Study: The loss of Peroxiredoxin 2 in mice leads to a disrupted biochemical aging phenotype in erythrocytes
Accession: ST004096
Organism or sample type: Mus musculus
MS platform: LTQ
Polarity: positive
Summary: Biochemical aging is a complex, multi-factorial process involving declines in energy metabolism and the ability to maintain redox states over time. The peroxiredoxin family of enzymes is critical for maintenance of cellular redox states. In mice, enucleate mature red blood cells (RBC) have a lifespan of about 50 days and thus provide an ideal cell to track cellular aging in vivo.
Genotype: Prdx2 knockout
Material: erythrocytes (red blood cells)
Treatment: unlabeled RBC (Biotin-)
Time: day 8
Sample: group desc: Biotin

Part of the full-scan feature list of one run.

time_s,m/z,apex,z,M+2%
81,333.8,4.8e4,1,-
81,320.0,3.5e4,1,-
81,400.0,2.6e4,-,-
81,323.4,2.5e4,-,-
81,639.9,2.4e4,-,-
81,710.8,2.0e4,1,-
81,400.8,1.9e4,-,-
81,245.1,1.5e4,-,-
81,408.2,1.1e4,-,-
82,288.2,1.9e4,-,-
83,526.9,1.9e4,-,-
83,247.1,1.7e4,-,-
83,262.1,4.9e4,1,-
83,233.2,1.9e4,-,-
84,164.1,6.8e4,-,-
84,234.0,3.8e4,-,-
84,775.2,1.2e4,1,-
84,572.4,1.6e4,1,-
84,226.1,1.6e4,-,-
84,242.2,1.5e4,-,-
84,253.1,1.1e4,-,-
85,276.1,1.3e4,-,-
86,217.0,4.2e4,-,-
86,366.2,3.1e4,-,-
86,329.9,1.9e4,1,-
86,288.1,1.2e4,-,-
86,176.1,2.5e4,-,-
86,212.1,1.6e4,-,-
86,411.7,1.2e4,-,-
87,268.1,2.7e4,-,-
88,200.0,1.9e4,-,-
88,121.1,5.8e4,-,-
88,224.0,2.1e4,-,-
88,313.0,1.2e4,-,-
89,178.1,3.3e4,-,-
89,205.1,3.0e4,-,-
89,237.0,1.5e4,-,-
89,202.0,2.8e4,-,-
89,336.2,1.2e4,-,-
90,412.9,5.2e4,1,-
90,529.9,5.0e4,-,-
90,302.9,3.0e4,-,-
90,264.9,2.9e4,-,-
90,283.0,2.7e4,-,-
90,285.0,2.4e4,-,-
90,535.9,1.6e4,-,-
90,367.6,1.4e4,-,-
90,357.3,1.4e4,-,-
90,297.0,1.3e4,-,-
90,614.2,1.3e4,-,-
90,316.1,1.1e4,-,-
91,157.1,4.3e4,-,-
91,366.2,2.4e4,-,-
91,589.9,1.9e4,-,-
91,321.4,1.9e4,1,-
91,446.8,1.8e4,1,16
91,304.3,1.7e4,-,-
91,302.3,1.6e4,-,-
91,369.1,1.2e4,-,-
91,292.2,1.2e4,-,-
91,265.9,6.2e4,1,-
91,321.0,1.7e4,-,-
91,402.8,1.3e4,-,-
91,327.0,1.1e4,-,-
91,356.9,1.1e4,-,-
91,528.0,1.8e4,-,-
91,314.4,1.2e4,-,-
91,277.1,1.2e4,-,-
92,203.0,1.8e4,-,-
92,312.7,1.3e4,-,-
92,286.1,1.2e4,-,-
93,375.1,1.4e4,1,-
93,125.2,1.3e4,-,-
93,261.1,1.8e4,-,-
94,189.1,3.9e4,-,-
94,329.3,1.5e4,-,-
95,206.1,2.0e4,-,-
95,116.1,1.8e4,-,-
95,354.2,1.4e4,1,-
95,247.0,1.2e4,-,-
95,330.0,1.8e4,-,-
96,411.0,1.5e4,-,-
96,252.0,1.1e4,-,-
96,290.1,1.3e4,-,-
97,226.1,2.2e4,-,-
97,411.6,1.6e4,-,-
98,205.1,2.8e4,-,-
98,323.2,5.4e4,-,-
98,645.2,1.9e4,1,-
99,336.9,7.3e4,1,12
99,187.0,5.8e4,-,-
99,302.2,1.7e4,-,-
99,350.2,1.1e4,-,-
100,352.1,2.2e4,1,-
100,173.0,3.8e4,-,-
100,476.2,2.2e4,1,10
100,329.0,1.5e4,-,-
101,209.9,4.4e4,-,-
101,540.2,1.5e4,1,29
101,538.1,1.4e4,1,-
102,134.2,5.1e4,-,-
102,117.1,2.8e4,-,-
102,193.1,1.8e4,-,-
103,351.1,2.5e4,-,-
103,243.2,2.0e4,-,-
104,240.1,3.4e4,-,-
104,118.1,2.5e4,-,-
104,281.1,1.1e4,-,-
104,272.1,1.1e4,-,-
105,267.1,2.2e4,-,-
106,121.1,6.1e4,-,-
106,249.0,1.3e4,-,-
106,410.1,1.1e4,-,-
107,411.7,1.7e4,1,-
107,232.1,5.1e4,-,-
108,158.2,1.5e4,-,-
108,188.0,1.7e4,-,-
109,105.1,3.0e4,-,-
109,411.0,1.5e4,-,-
110,185.1,6.7e4,-,-
110,295.3,1.4e4,-,-
110,186.0,6.7e4,-,-
110,302.2,4.1e4,-,-
111,358.1,2.1e4,1,-
111,303.4,1.5e4,-,-
111,321.0,1.3e4,-,-
111,297.1,1.2e4,-,-
111,341.8,1.2e4,-,-
111,280.0,3.3e4,1,-
111,308.1,3.0e4,1,-
111,243.2,2.2e4,-,-
111,563.8,2.2e4,-,-
111,397.1,1.9e4,-,-
111,305.1,1.8e4,-,-
111,368.1,1.7e4,1,-
111,360.0,1.5e4,1,-
111,336.0,1.4e4,-,-
111,446.1,1.3e4,-,-
112,171.2,5.3e4,-,-
112,409.6,1.3e4,-,-
113,394.4,3.1e4,-,-
113,188.0,2.3e4,-,-
113,225.1,2.4e4,-,-
113,411.5,1.7e4,-,-
114,419.1,4.1e4,1,-
114,122.2,1.5e4,-,-
114,380.2,1.2e4,1,-
114,469.1,1.2e4,1,-
115,469.0,1.8e4,1,-
115,410.4,1.4e4,-,-
115,295.7,1.1e4,-,-
115,118.2,2.2e4,-,-
116,119.1,2.4e4,-,-
116,475.1,1.1e4,1,21
117,436.1,6.6e4,1,11
119,217.1,5.9e4,-,-
119,240.1,2.0e4,-,-
119,245.1,1.7e4,-,-
119,246.0,1.3e4,-,-
119,394.4,4.3e4,-,-
119,209.1,4.0e4,-,-
120,184.1,3.6e4,-,-
121,115.1,3.4e4,-,-
122,316.2,4.3e4,1,-
122,276.1,3.0e4,-,-
122,526.9,1.1e4,1,-
122,256.1,2.3e4,-,-
122,189.0,1.8e4,-,-
122,409.4,1.1e4,-,-
123,242.1,3.4e4,-,-
123,445.1,3.8e4,1,13
125,225.1,2.9e4,-,-
125,293.1,1.1e4,-,-
126,229.0,4.6e4,-,-
126,228.2,2.0e4,-,-
126,230.0,1.8e4,-,-
126,255.1,1.6e4,-,-
127,392.0,1.1e4,-,-
127,121.1,6.7e4,-,-
128,410.4,1.4e4,-,-
128,259.9,1.3e4,-,-
129,216.1,2.1e4,-,-
129,284.2,1.1e4,-,-
129,402.3,1.1e4,-,-
129,161.0,1.8e4,-,-
130,433.9,2.1e4,-,-
130,146.1,6.6e4,-,-
132,300.2,3.2e4,1,-
133,314.0,1.6e4,-,-
133,355.1,1.6e4,1,-
133,603.8,4.2e4,1,-
133,269.2,1.8e4,-,-
133,294.1,1.3e4,-,-
133,426.0,1.3e4,-,-
133,306.0,1.1e4,-,-
133,343.9,1.1e4,-,-
134,232.1,2.8e4,-,-
134,310.1,1.7e4,-,-
134,602.9,1.6e4,-,-
134,315.2,1.4e4,-,-
